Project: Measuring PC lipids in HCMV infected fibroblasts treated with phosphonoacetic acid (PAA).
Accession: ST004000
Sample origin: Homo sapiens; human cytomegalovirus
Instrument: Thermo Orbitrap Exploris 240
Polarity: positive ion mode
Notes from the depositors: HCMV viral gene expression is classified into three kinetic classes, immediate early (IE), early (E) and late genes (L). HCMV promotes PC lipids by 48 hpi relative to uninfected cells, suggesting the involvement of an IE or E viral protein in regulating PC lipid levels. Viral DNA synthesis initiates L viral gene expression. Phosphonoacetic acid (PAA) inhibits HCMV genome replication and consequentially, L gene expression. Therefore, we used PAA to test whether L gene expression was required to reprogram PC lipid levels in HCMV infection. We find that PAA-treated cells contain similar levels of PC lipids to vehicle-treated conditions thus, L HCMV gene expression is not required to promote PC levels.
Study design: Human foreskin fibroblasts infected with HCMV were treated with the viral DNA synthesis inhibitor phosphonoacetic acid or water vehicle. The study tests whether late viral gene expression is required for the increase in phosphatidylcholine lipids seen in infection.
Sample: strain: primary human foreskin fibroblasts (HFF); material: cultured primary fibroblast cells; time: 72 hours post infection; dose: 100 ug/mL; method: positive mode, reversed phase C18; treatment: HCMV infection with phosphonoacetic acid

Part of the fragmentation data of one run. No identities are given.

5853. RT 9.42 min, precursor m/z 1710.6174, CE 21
Peak: 216.930 / 99
Peak: 273.550 / 87
Peak: 367.994 / 86
Peak: 401.608 / 93
Peak: 468.919 / 85
Peak: 482.231 / 98
Peak: 709.244 / 100

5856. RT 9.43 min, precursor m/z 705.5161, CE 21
Peak: 80.948 / 87
Peak: 162.172 / 4
Peak: 184.073 / 8
Peak: 195.084 / 4
Peak: 563.231 / 4
Peak: 647.557 / 41
Peak: 705.517 / 100

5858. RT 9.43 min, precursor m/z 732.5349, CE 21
Peak: 102.118 / 3
Peak: 107.967 / 26
Peak: 184.073 / 80
Peak: 273.895 / 3
Peak: 457.418 / 3
Peak: 647.558 / 100
Peak: 648.561 / 4
Peak: 732.545 / 100

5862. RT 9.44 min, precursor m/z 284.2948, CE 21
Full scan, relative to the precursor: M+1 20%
Peak: 284.056 / 1
Peak: 284.295 / 100

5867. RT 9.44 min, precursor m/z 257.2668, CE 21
Peak: 53.022 / 1
Peak: 101.989 / 1
Peak: 160.027 / 1
Peak: 195.013 / 1
Peak: 196.005 / 1
Peak: 227.973 / 1
Peak: 257.267 / 100

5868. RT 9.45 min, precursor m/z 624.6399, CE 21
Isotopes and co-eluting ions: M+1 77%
Peak: 88.112 / 100
Peak: 239.095 / 8
Peak: 299.306 / 10
Peak: 369.120 / 8
Peak: 513.251 / 10
Peak: 537.532 / 11
Peak: 565.569 / 29
Peak: 607.209 / 9
Peak: 607.565 / 13
Peak: 624.634 / 71

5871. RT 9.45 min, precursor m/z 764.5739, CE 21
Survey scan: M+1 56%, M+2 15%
Peak: 102.128 / 100
Peak: 764.574 / 37

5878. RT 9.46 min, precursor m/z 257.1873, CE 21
Peak: 195.013 / 5
Peak: 219.191 / 1
Peak: 257.188 / 100

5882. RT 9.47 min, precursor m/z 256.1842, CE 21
Peak: 88.076 / 1
Peak: 125.107 / 1
Peak: 194.009 / 5
Peak: 256.184 / 100

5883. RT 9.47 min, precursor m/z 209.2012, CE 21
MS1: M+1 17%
Peak: 149.023 / 5
Peak: 167.034 / 1
Peak: 209.201 / 100

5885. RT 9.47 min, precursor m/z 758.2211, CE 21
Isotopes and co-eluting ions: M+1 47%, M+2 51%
Peak: 149.045 / 11
Peak: 184.073 / 36
Peak: 281.051 / 17
Peak: 299.062 / 32
Peak: 355.069 / 11
Peak: 359.028 / 19
Peak: 415.037 / 10
Peak: 429.088 / 14
Peak: 503.105 / 14
Peak: 758.221 / 100

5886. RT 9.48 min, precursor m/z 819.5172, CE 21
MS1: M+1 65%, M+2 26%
Peak: 112.890 / 68
Peak: 125.860 / 79
Peak: 156.138 / 68
Peak: 156.175 / 100
Peak: 184.074 / 76
Peak: 185.076 / 75
Peak: 236.796 / 68
Peak: 429.238 / 79
Peak: 634.586 / 68
